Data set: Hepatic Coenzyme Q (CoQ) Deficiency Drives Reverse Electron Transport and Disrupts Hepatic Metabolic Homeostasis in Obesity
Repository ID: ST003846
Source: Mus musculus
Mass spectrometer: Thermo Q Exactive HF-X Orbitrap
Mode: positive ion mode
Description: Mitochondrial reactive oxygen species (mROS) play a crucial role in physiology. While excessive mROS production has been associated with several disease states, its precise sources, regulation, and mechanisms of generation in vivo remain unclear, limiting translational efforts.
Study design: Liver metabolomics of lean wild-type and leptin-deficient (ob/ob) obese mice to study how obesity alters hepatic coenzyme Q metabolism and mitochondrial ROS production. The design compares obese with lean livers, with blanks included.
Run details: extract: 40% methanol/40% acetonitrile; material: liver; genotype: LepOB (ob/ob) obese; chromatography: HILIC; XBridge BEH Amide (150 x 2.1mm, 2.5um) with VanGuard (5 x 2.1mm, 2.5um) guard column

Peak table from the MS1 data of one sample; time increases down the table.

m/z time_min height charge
140.068 6.57 1.4e5 -
82.066 6.57 8.1e4 -
162.050 6.57 7.0e4 -
96.958 6.57 7.0e4 -
180.008 6.57 4.6e4 -
119.084 6.57 3.7e4 -
221.035 6.57 3.6e4 -
309.967 6.57 2.5e4 -
141.984 6.57 2.2e4 -
182.026 6.57 2.2e4 -
223.033 6.57 2.1e4 -
268.894 6.60 6.9e4 -
386.890 6.60 3.3e4 -
416.868 6.60 2.7e4 -
434.812 6.60 2.0e4 -
166.054 6.60 1.7e4 -
426.883 6.60 1.6e4 -
320.918 6.62 4.7e4 -
344.880 6.62 2.8e4 -
278.908 6.62 2.8e4 -
374.858 6.62 2.5e4 -
202.994 6.62 1.7e4 -
158.165 6.62 1.7e4 -
140.033 6.62 1.7e4 -
117.066 6.64 3.8e4 -
145.015 6.64 3.7e4 -
218.896 6.64 1.7e4 -
425.287 6.64 1.5e4 -
202.922 6.66 1.3e5 -
131.082 6.66 5.3e4 -
152.949 6.66 2.4e4 -
195.018 6.66 1.7e4 -
194.118 6.68 1.6e5 -
90.056 6.68 1.1e5 -
156.979 6.68 2.3e4 -
215.126 6.68 2.3e4 -
308.886 6.68 2.2e4 -
139.972 6.68 2.1e4 -
124.968 6.68 1.5e4 -
160.108 6.70 1.8e5 -
